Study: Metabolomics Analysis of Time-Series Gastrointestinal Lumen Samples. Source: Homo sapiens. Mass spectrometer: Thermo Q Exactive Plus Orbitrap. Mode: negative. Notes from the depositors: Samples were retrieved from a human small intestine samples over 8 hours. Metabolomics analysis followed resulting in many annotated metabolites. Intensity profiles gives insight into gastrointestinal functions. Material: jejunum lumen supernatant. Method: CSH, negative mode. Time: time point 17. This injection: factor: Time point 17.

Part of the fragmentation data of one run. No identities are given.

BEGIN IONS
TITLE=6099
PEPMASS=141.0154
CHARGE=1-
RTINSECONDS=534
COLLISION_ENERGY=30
93.096 999
99.143 836
110.085 868
END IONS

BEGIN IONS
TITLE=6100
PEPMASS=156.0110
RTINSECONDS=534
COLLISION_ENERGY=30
78.972 32
79.980 21
92.049 476
156.011 999
END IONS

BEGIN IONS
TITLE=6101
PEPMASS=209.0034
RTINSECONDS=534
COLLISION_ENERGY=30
76.968 58
84.989 51
92.109 35
122.868 40
127.000 999
141.016 227
147.072 38
166.982 54
199.953 72
203.219 44
END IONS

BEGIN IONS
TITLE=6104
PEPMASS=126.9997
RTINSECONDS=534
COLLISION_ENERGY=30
87.955 999
92.462 979
122.500 887
END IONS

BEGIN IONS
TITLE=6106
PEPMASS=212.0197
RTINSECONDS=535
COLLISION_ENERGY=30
92.049 314
134.027 73
136.042 236
141.000 332
146.096 450
148.112 999
156.011 221
END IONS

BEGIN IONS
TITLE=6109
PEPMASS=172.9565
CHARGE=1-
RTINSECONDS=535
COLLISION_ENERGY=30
154.946 999
172.956 199
END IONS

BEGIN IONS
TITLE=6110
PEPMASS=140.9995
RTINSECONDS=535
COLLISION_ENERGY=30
72.323 999
95.719 887
97.044 811
105.451 951
106.795 859
END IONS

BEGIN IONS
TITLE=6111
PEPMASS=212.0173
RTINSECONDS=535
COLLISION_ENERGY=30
92.049 328
134.026 55
136.042 250
141.000 323
146.096 481
148.112 999
156.011 291
END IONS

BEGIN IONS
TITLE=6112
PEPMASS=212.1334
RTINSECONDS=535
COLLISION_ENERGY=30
92.049 301
134.027 47
136.042 230
141.000 316
146.096 447
148.112 999
156.011 209
212.131 55
END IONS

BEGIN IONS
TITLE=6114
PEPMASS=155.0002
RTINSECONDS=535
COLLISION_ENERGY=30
72.992 999
82.754 110
END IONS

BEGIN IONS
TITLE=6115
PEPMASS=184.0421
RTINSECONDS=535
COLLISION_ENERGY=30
76.968 56
91.963 9
94.979 19
166.032 99
182.027 13
184.042 999
END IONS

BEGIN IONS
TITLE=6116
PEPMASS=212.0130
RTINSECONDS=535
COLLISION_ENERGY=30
92.049 344
134.027 65
136.042 255
141.000 380
146.096 467
148.112 999
156.011 231
END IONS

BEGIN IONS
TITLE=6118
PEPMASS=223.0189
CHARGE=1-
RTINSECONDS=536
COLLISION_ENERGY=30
99.005 37
141.015 999
END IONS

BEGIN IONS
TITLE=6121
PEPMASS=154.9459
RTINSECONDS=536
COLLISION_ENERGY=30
72.992 113
98.101 8
100.294 11
154.946 999
END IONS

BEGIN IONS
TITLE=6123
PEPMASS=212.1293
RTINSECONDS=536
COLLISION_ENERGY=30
92.049 283
134.027 60
136.042 268
141.000 297
146.096 442
148.112 999
156.011 191
END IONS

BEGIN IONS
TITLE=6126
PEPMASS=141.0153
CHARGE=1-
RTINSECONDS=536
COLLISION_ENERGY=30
81.735 891
129.525 999
END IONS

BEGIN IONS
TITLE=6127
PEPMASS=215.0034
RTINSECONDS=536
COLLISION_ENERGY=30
92.049 55
93.052 34
143.999 62
147.100 165
149.115 285
154.946 999
159.010 38
172.956 164
196.993 85
198.068 80
END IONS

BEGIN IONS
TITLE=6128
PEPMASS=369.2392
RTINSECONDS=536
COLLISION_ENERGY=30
115.032 999
186.812 852
207.082 910
255.308 795
268.780 998
END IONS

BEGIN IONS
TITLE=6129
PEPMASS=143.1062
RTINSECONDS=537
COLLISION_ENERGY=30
75.076 146
87.099 160
93.863 167
111.950 148
143.106 999
END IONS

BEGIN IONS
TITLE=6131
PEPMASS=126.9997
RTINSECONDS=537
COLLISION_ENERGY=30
72.029 943
81.054 760
86.065 789
102.020 999
107.106 994
116.099 822
118.906 817
121.135 965
END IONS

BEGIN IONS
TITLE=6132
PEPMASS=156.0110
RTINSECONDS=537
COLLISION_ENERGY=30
78.972 17
79.980 17
92.049 453
156.011 999
END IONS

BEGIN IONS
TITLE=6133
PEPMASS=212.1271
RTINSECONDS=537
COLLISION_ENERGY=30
92.049 302
134.027 52
136.042 258
141.000 379
146.096 486
148.112 999
156.011 236
END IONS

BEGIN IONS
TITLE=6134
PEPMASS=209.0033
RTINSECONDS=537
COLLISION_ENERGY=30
76.969 42
127.000 999
127.036 31
141.015 213
166.982 51
202.998 32
203.020 35
END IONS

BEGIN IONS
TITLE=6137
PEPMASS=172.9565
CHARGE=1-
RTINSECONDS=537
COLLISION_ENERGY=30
154.946 999
172.956 201
END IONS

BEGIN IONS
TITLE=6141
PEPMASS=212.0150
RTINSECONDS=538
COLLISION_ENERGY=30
92.049 281
134.027 64
136.042 236
141.000 334
146.096 474
148.112 999
156.011 225
END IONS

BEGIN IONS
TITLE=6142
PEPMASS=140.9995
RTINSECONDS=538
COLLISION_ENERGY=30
94.589 999
117.263 846
134.022 875
END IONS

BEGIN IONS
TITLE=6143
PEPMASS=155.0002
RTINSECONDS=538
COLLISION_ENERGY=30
72.992 999
73.028 137
97.921 107
142.040 109
155.000 125
END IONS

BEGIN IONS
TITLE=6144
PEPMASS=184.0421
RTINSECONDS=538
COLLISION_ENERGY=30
76.968 52
94.979 22
107.060 9
166.031 106
182.027 17
184.042 999
END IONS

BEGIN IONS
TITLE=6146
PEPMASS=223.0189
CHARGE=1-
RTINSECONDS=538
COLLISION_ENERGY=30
99.005 50
141.015 999
141.052 44
END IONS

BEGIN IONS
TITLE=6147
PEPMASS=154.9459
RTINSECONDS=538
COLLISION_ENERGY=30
72.992 154
73.028 15
95.833 12
117.231 12
134.619 10
154.946 999
END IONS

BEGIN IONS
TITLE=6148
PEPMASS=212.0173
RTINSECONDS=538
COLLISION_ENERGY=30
92.049 284
134.026 65
136.042 266
141.000 350
146.096 506
148.112 999
156.011 218
END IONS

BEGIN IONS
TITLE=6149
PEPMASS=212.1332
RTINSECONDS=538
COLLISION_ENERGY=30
92.049 341
134.026 55
136.042 247
141.000 309
146.096 469
148.112 999
156.011 202
212.136 77
END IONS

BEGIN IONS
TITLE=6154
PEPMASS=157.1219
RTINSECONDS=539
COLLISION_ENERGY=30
75.007 183
89.023 50
93.052 40
98.937 188
113.095 26
113.925 665
114.931 25
136.103 23
157.122 999
END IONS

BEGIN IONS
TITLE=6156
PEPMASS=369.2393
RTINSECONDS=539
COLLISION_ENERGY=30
79.547 802
96.307 910
152.796 918
162.081 858
182.260 999
203.206 943
286.630 959
END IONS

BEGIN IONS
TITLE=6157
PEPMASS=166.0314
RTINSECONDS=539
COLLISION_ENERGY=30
70.016 999
86.804 954
END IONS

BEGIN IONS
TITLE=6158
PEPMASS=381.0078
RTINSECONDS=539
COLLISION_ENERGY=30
174.991 140
217.002 999
217.039 38
218.102 33
251.165 33
341.390 34
372.256 31
END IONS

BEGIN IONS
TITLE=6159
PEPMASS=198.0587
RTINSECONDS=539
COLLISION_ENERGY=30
76.939 41
132.080 46
134.096 69
198.058 999
END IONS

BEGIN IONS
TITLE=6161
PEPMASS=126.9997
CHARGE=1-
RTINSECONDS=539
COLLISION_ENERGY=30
101.006 919
101.484 999
END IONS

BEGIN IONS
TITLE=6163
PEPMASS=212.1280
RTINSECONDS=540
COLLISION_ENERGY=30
92.049 367
134.027 59
136.042 260
141.000 336
146.096 479
148.112 999
156.011 230
END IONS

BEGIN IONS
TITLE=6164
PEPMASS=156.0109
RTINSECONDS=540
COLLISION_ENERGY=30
78.972 30
79.979 17
92.049 434
156.011 999
END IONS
